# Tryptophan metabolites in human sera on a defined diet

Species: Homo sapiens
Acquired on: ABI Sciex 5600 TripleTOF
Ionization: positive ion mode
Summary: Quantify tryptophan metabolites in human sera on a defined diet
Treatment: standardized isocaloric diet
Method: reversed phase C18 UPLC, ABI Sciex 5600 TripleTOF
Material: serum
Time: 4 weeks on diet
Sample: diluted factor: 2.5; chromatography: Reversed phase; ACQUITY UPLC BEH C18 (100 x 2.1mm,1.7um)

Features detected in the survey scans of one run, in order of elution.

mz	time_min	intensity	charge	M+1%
403.278	12.42	1.6e3	-	-
312.287	12.42	1.5e3	-	-
255.237	12.42	8.3e2	-	-
353.233	12.42	7.6e2	-	-
329.269	12.46	9.2e2	-	-
332.256	12.46	6.8e2	-	-
237.172	12.46	6.3e2	-	-
276.223	12.50	2.7e3	-	-
264.222	12.50	1.6e3	-	-
242.236	12.50	1.4e3	1	21
236.226	12.50	9.0e2	1	20
219.197	12.50	6.4e2	-	-
325.233	12.57	3.5e4	1	20
303.249	12.57	1.2e4	-	-
429.297	12.57	4.5e3	1	24
415.351	12.57	2.0e3	-	-
347.219	12.57	1.0e3	-	-
316.319	12.57	1.0e3	-	-
470.298	12.57	1.0e3	-	-
339.305	12.57	7.4e2	-	-
199.152	12.57	6.5e2	-	-
286.174	12.65	4.2e4	1	18
54.012	12.65	1.4e4	-	-
309.163	12.65	1.6e3	-	-
381.268	12.65	6.2e2	-	-
339.215	12.69	4.6e3	-	-
257.202	12.69	1.0e3	-	-
251.154	12.73	5.8e3	-	-
209.138	12.73	3.5e3	-	-
417.295	12.73	2.1e3	-	-
350.270	12.73	1.4e3	-	-
328.284	12.73	8.6e2	-	-
311.216	12.73	7.5e2	-	-
376.301	12.77	4.6e3	-	-
378.283	12.77	3.4e3	-	-
483.312	12.77	2.3e3	-	-
229.167	12.77	1.3e3	-	-
243.185	12.77	6.8e2	-	-
265.169	12.77	6.6e2	-	-
443.314	12.80	2.4e3	1	24
371.285	12.80	1.6e3	-	-
411.282	12.80	1.6e3	-	-
241.206	12.80	1.1e3	-	-
324.326	12.80	6.7e2	-	-
364.324	12.80	6.2e2	-	-
343.287	12.84	7.0e3	-	-
463.285	12.88	2.8e4	-	-
383.283	12.88	1.3e4	1	25
424.390	12.88	4.3e3	-	-
181.103	12.88	1.2e3	-	-
417.326	12.92	3.7e3	-	-
461.358	12.92	2.6e3	1	19
122.107	12.92	1.4e3	-	-
342.317	12.92	1.2e3	2	42
337.293	12.92	1.1e3	-	-
385.374	12.92	1.1e3	-	-
292.257	12.92	1.0e3	-	-
456.403	12.92	9.5e2	-	-
483.406	12.92	8.8e2	-	-
187.080	12.92	8.1e2	-	-
447.329	12.92	8.0e2	-	-
310.271	12.92	7.8e2	-	-
114.100	12.92	7.2e2	-	-
431.436	12.92	7.0e2	-	-
237.174	12.92	6.5e2	-	-
441.343	12.92	6.2e2	-	-
123.109	12.92	6.1e2	-	-
485.367	12.92	6.0e2	-	-
478.383	13.00	6.9e2	1	40
398.808	13.00	6.1e2	-	-
400.387	13.03	2.0e4	-	-
339.252	13.03	7.9e3	1	20
299.254	13.03	5.4e3	-	-
256.254	13.03	4.5e3	-	-
278.238	13.03	3.0e3	-	-
357.342	13.03	2.9e3	2	46
338.304	13.03	2.9e3	-	-
317.266	13.03	2.5e3	-	-
298.306	13.03	2.3e3	-	-
195.157	13.03	2.0e3	-	-
316.319	13.03	1.7e3	-	-
171.117	13.03	9.0e2	-	-
295.221	13.03	7.7e2	-	-
492.368	13.03	6.8e2	-	-
177.144	13.03	5.9e2	-	-
437.243	13.07	2.0e4	-	-
497.329	13.07	9.3e3	1	27
457.332	13.07	7.0e3	1	30
290.241	13.07	9.7e2	-	-
371.360	13.07	9.6e2	-	-
268.256	13.07	8.9e2	1	26
119.095	13.07	7.5e2	-	-
195.121	13.11	5.8e3	-	-
167.086	13.11	4.5e3	1	10
336.288	13.11	3.8e3	-	-
314.303	13.11	2.1e3	1	23
296.291	13.11	2.0e3	1	26
385.302	13.11	1.1e3	1	33
469.342	13.11	8.2e2	2	34
491.357	13.11	7.5e2	2	35
291.188	13.11	6.7e2	-	-
426.406	13.15	2.1e4	-	-
425.302	13.15	1.9e3	1	23
186.203	13.15	1.5e3	-	-
249.210	13.15	7.4e2	-	-
468.362	13.19	8.0e3	-	-
439.315	13.19	8.2e2	-	-
279.223	13.19	6.9e2	-	-
381.275	13.19	6.8e2	-	-
326.414	13.23	2.1e3	-	-
264.297	13.26	2.8e3	-	-
397.302	13.26	1.8e3	1	25
339.253	13.26	1.0e3	-	-
467.316	13.30	2.7e4	-	-
471.349	13.30	6.0e3	1	30
380.300	13.30	5.5e3	-	-
489.361	13.30	3.4e3	-	-
468.362	13.34	4.7e4	-	-
257.202	13.34	2.5e4	-	-
278.278	13.34	1.2e4	1	18
318.276	13.34	8.1e3	1	24
279.188	13.34	4.8e3	1	17
261.249	13.34	1.8e3	-	-
171.118	13.34	1.6e3	-	-
401.263	13.34	7.2e2	-	-
423.247	13.34	6.9e2	-	-
125.107	13.34	6.3e2	-	-
475.379	13.38	3.7e3	1	31
312.194	13.38	3.2e3	-	-
336.288	13.38	2.2e3	-	-
296.326	13.38	1.7e3	1	26
314.302	13.38	1.3e3	-	-
453.394	13.38	1.1e3	-	-
414.318	13.38	9.6e2	-	-
483.351	13.38	7.7e2	-	-
470.423	13.38	7.4e2	-	-
476.351	13.42	2.6e3	2	36
439.317	13.42	2.5e3	1	22
353.269	13.42	1.7e3	-	-
275.191	13.42	1.7e3	-	-
454.336	13.42	1.7e3	2	58
296.327	13.42	1.5e3	1	31
498.367	13.42	1.4e3	2	45
313.271	13.42	1.1e3	-	-
451.857	13.42	9.2e2	2	54
443.344	13.42	7.9e2	-	-
495.890	13.42	7.1e2	-	-
473.873	13.42	6.9e2	2	64
480.363	13.42	6.7e2	-	-
465.360	13.42	6.1e2	-	-
429.422	13.46	1.9e3	1	45
270.272	13.46	7.4e2	-	-
294.275	13.49	3.8e3	1	26
316.259	13.49	3.1e3	1	22
410.305	13.49	2.1e3	2	44
432.320	13.49	2.0e3	2	34
388.288	13.49	1.4e3	2	39
331.300	13.49	1.3e3	1	21
334.272	13.49	1.1e3	-	-
399.310	13.49	7.6e2	2	69
429.841	13.49	7.1e2	2	59
421.327	13.49	7.0e2	-	-
271.235	13.53	1.9e3	-	-
413.185	13.53	8.8e2	-	-
452.330	13.53	7.9e2	-	-
211.133	13.53	7.2e2	-	-
251.192	13.53	6.8e2	-	-
339.304	13.53	6.6e2	-	-
412.825	13.53	6.0e2	-	-
494.381	13.57	3.4e4	1	28
280.293	13.57	3.4e4	1	20
485.367	13.57	1.8e4	1	24
320.291	13.57	1.7e4	1	20
263.265	13.57	4.4e3	1	19
307.297	13.57	3.6e3	1	23
315.251	13.57	1.5e3	-	-
245.252	13.57	1.4e3	1	20
229.167	13.57	7.7e2	-	-
366.272	13.57	6.1e2	-	-
412.320	13.61	6.5e2	-	-
184.091	13.61	6.1e2	-	-
472.368	13.65	7.8e2	-	-
482.379	13.72	3.4e4	-	-
461.345	13.72	3.0e3	2	39
228.219	13.72	2.7e3	-	-
439.328	13.72	2.3e3	-	-
56.053	13.72	1.9e3	-	-
60.048	13.72	1.8e3	-	-
458.867	13.72	1.4e3	-	-
244.216	13.72	1.4e3	-	-
450.352	13.72	1.0e3	2	53
408.354	13.72	1.0e3	-	-
67.033	13.72	8.8e2	-	-
226.204	13.76	9.3e2	-	-
257.253	13.76	8.0e2	-	-
478.348	13.80	2.8e4	1	18
237.208	13.80	8.2e2	-	-
279.677	13.84	1.2e3	-	-
417.313	13.88	1.5e3	2	44
395.296	13.88	1.4e3	2	45
